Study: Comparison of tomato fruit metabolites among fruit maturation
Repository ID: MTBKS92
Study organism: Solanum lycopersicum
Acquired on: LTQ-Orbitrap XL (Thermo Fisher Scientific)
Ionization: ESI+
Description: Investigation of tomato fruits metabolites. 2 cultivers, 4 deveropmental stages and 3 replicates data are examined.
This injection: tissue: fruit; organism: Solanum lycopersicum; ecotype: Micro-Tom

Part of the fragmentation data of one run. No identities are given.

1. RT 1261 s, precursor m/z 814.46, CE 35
peak_mz    INTENSITY
633.93     88
634.88     23
651.97     40
754.02     999
755.06     411

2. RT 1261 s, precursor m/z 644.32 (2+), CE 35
peak_mz    INTENSITY
294.67     118
324.57     38
436.55     37
455.57     29
456.31     174
457.48     38
554.23     51
592.02     141
593.01     76
618.34     22
635.43     25
814.11     999
815.00     737

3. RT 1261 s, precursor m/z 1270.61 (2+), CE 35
peak_mz    INTENSITY
592.00     34
651.90     22
754.04     23
814.04     26
1030.03    28
1048.09    23
1090.01    50
1108.07    47
1210.16    999
1211.16    111

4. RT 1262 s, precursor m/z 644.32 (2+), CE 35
peak_mz    INTENSITY
294.62     95
324.57     43
456.35     150
486.21     22
487.59     27
553.37     74
568.50     23
592.00     111
618.15     20
634.20     21
813.92     999
814.96     258

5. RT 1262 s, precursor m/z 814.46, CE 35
peak_mz    INTENSITY
633.92     79
634.99     25
651.93     40
754.03     999
755.08     382

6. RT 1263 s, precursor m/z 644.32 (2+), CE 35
peak_mz    INTENSITY
294.56     159
295.71     21
324.46     64
436.48     63
455.44     32
456.36     164
457.40     65
487.21     25
553.11     26
554.16     78
569.05     23
592.06     130
592.93     81
618.35     26
635.25     34
653.06     22
754.03     33
755.07     20
813.99     977
814.96     999
816.11     51

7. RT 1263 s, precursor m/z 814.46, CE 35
peak_mz    INTENSITY
634.94     59
653.02     37
755.02     999
756.05     174

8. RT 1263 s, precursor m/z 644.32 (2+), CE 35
peak_mz    INTENSITY
294.55     95
324.52     54
455.78     64
456.39     123
487.69     26
553.48     51
592.02     107
593.04     48
635.13     26
643.96     116
651.91     31
813.98     999
815.07     188

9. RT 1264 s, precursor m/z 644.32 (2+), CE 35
peak_mz    INTENSITY
294.54     135
324.59     52
436.53     39
455.64     38
456.32     145
457.47     56
553.49     24
554.21     50
569.24     27
591.87     120
593.05     66
635.04     41
651.76     22
754.12     31
754.95     31
814.00     999
814.96     904
816.00     33

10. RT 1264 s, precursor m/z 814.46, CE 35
peak_mz    INTENSITY
633.94     86
652.01     40
754.02     999
754.99     440

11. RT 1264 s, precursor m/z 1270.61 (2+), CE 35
peak_mz    INTENSITY
592.05     30
652.11     23
813.99     21
1030.13    28
1048.10    22
1090.04    43
1107.95    40
1210.13    999
1211.22    119

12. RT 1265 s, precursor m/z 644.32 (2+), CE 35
peak_mz    INTENSITY
294.08     23
294.69     133
324.41     43
456.30     241
457.28     38
487.52     27
553.83     84
591.91     97
593.08     42
634.70     34
652.09     39
653.06     20
813.98     999
815.02     827

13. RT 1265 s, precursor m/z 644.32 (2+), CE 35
peak_mz    INTENSITY
294.51     143
324.40     58
456.29     168
457.28     49
472.98     27
487.73     33
553.46     46
554.19     35
568.25     20
569.48     21
591.97     92
592.95     81
618.40     27
635.15     39
644.69     54
651.93     20
653.09     27
754.02     39
813.99     850
815.03     999

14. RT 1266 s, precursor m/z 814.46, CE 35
peak_mz    INTENSITY
574.04     21
633.93     87
634.98     27
651.93     42
754.00     999
755.05     393

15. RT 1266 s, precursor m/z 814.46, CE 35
peak_mz    INTENSITY
574.98     21
634.27     41
634.93     61
653.00     58
754.54     302
755.16     999
756.13     281

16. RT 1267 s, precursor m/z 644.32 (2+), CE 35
peak_mz    INTENSITY
294.49     116
324.45     58
456.22     208
457.49     38
473.04     27
552.89     22
553.87     49
568.79     32
592.03     144
593.05     47
618.18     21
634.85     27
652.05     33
653.15     43
753.92     31
755.11     24
813.96     999
814.94     709

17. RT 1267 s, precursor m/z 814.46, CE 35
peak_mz    INTENSITY
633.92     82
652.08     38
754.00     999
755.05     446

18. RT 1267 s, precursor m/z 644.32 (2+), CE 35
peak_mz    INTENSITY
294.63     153
295.59     29
324.49     61
436.46     26
455.76     61
456.37     147
457.31     75
473.32     28
486.43     29
554.09     92
569.02     29
591.90     111
592.99     63
626.91     41
634.11     34
635.10     44
653.09     26
754.07     26
755.08     25
813.97     715
814.99     999
815.95     26

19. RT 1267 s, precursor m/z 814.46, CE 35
peak_mz    INTENSITY
574.92     20
634.19     24
634.97     77
653.00     41
754.30     124
755.10     999
756.00     224

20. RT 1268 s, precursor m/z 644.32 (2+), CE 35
peak_mz    INTENSITY
294.64     150
324.59     42
455.27     24
456.32     190
457.27     36
487.95     27
552.95     20
554.14     62
568.95     50
591.98     132
592.99     82
618.16     27
634.39     31
635.33     56
643.98     228
651.85     42
652.93     23
753.93     29
813.96     999
815.05     768

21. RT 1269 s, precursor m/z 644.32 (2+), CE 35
peak_mz    INTENSITY
294.49     142
295.65     21
324.60     38
455.68     34
456.40     154
457.47     59
472.58     26
553.59     20
554.33     90
592.01     93
593.03     74
635.12     59
644.06     105
653.08     39
814.04     585
814.98     999
816.01     42

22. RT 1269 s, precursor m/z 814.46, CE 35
peak_mz    INTENSITY
574.00     26
633.97     85
651.99     38
753.99     999
755.13     343

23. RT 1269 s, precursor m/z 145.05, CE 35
peak_mz    INTENSITY
144.67     999

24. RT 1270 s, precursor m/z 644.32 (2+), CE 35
peak_mz    INTENSITY
294.51     101
324.29     38
324.94     30
456.18     163
457.25     65
553.26     37
554.01     114
592.07     101
593.09     45
651.84     21
652.91     28
814.02     679
815.02     999

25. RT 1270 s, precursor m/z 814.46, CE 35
peak_mz    INTENSITY
633.90     79
652.07     40
754.05     999
755.00     377

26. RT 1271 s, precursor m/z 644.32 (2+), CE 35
peak_mz    INTENSITY
294.53     130
295.69     28
324.43     47
455.56     27
456.36     169
457.50     66
472.77     22
554.11     73
591.98     81
593.05     89
618.58     21
626.99     20
635.05     29
644.20     30
652.99     36
813.96     536
814.98     999
816.06     38

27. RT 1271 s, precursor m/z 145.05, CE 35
peak_mz    INTENSITY
97.87      999

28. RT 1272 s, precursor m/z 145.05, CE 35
peak_mz    INTENSITY
144.48     999

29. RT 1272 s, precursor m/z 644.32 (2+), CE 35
peak_mz    INTENSITY
294.54     80
295.61     34
324.41     53
456.23     158
457.32     39
486.53     20
553.74     54
568.97     26
591.99     95
593.08     88
626.88     21
651.96     43
653.01     22
813.94     457
815.00     999

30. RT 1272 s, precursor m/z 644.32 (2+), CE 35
peak_mz    INTENSITY
294.53     128
295.57     37
324.47     49
455.76     40
456.46     163
457.45     46
473.35     24
488.10     25
553.40     30
554.22     41
591.97     57
592.98     99
635.02     66
644.10     43
652.08     28
653.08     41
813.99     493
814.94     999

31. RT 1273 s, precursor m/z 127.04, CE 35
peak_mz    INTENSITY
126.57     999

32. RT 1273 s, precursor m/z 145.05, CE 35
peak_mz    INTENSITY
144.54     999

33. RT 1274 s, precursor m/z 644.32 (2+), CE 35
peak_mz    INTENSITY
290.58     30
294.68     84
324.44     34
455.75     66
456.37     150
457.40     45
471.95     27
488.03     32
553.27     22
554.25     43
592.10     114
592.94     95
598.76     27
625.60     30
626.93     58
635.04     27
653.15     21
813.93     447
815.06     999

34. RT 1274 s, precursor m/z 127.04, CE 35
peak_mz    INTENSITY
126.55     999

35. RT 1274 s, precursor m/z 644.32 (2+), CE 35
peak_mz    INTENSITY
294.54     135
295.65     33
324.60     50
456.37     202
457.44     56
553.33     44
554.25     75
591.93     87
593.11     111
635.17     28
652.00     26
652.97     39
813.96     495
814.95     999

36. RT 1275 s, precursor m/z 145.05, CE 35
peak_mz    INTENSITY
144.63     999

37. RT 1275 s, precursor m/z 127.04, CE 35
peak_mz    INTENSITY
126.54     999

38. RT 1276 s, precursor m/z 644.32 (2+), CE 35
peak_mz    INTENSITY
294.32     401
324.52     44
339.02     42
455.13     43
456.42     126
481.87     47
482.78     173
523.83     56
554.81     51
559.43     43
563.14     53
568.42     59
592.25     92
600.84     49
614.41     61
618.48     57
623.09     41
627.09     68
653.00     53
754.93     65
813.91     901
814.93     999

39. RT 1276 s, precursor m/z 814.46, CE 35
peak_mz    INTENSITY
573.95     22
633.90     72
634.96     28
652.03     52
754.07     999
755.10     405

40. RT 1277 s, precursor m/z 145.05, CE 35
peak_mz    INTENSITY
144.70     999

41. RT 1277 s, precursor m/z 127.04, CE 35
peak_mz    INTENSITY
126.57     999

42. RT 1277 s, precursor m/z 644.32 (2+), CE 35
peak_mz    INTENSITY
294.11     55
294.86     23
295.65     29
324.23     51
325.86     25
455.77     24
456.53     63
464.58     27
482.12     25
490.48     24
553.93     73
557.16     23
562.33     48
592.03     54
593.42     40
601.09     53
627.01     57
635.14     91
644.70     999
652.67     55
813.92     523
815.03     668

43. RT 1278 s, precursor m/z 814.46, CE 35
peak_mz    INTENSITY
633.90     72
634.89     24
651.95     40
754.02     999
755.00     462

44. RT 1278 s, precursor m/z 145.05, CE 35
peak_mz    INTENSITY
144.62     999

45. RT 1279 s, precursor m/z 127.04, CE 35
peak_mz    INTENSITY
126.50     999

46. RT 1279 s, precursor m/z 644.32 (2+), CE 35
peak_mz    INTENSITY
254.91     52
294.41     175
295.48     70
300.97     38
318.82     89
404.54     38
456.41     165
473.51     61
482.72     78
512.64     38
554.08     38
554.76     39
569.12     130
580.71     55
584.52     66
591.98     126
593.19     124
626.71     154
635.31     140
636.50     39
813.94     740
815.12     999

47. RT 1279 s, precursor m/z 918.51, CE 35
peak_mz    INTENSITY
431.98     10
900.15     24
901.20     42
918.11     999

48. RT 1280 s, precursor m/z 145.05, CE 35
peak_mz    INTENSITY
144.66     999

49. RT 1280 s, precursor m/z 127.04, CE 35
peak_mz    INTENSITY
126.64     999

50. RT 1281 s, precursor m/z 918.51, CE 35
peak_mz    INTENSITY
431.93     253
900.19     868
901.11     999

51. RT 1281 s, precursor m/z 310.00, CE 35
peak_mz    INTENSITY
204.86     38
274.18     48
278.71     28
281.88     58
282.69     29
285.83     73
291.75     999
292.74     498

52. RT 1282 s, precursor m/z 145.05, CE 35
peak_mz    INTENSITY
144.55     999

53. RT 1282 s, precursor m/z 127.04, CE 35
peak_mz    INTENSITY
126.51     999

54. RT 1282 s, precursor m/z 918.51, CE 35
peak_mz    INTENSITY
431.98     276
900.14     558
901.08     999

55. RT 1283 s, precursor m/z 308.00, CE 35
peak_mz    INTENSITY
248.77     199
254.87     53
272.04     145
272.73     212
277.91     70
279.71     81
281.81     29
289.80     999
290.76     600
299.11     114

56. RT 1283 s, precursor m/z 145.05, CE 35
peak_mz    INTENSITY
116.96     999

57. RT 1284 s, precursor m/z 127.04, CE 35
peak_mz    INTENSITY
126.51     999

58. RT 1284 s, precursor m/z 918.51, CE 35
peak_mz    INTENSITY
432.00     10
900.11     27
901.27     45
918.14     999

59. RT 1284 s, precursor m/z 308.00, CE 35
peak_mz    INTENSITY
234.15     750
270.94     614
281.95     950
299.74     999

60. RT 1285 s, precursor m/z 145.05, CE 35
peak_mz    INTENSITY
144.52     999

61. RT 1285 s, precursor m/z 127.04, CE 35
peak_mz    INTENSITY
126.57     999

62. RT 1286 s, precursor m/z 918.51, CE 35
peak_mz    INTENSITY
431.92     310
900.11     616
901.12     999

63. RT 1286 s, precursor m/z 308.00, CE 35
peak_mz    INTENSITY
247.95     84
248.76     160
265.15     84
274.97     47
279.76     76
289.77     999
293.81     68
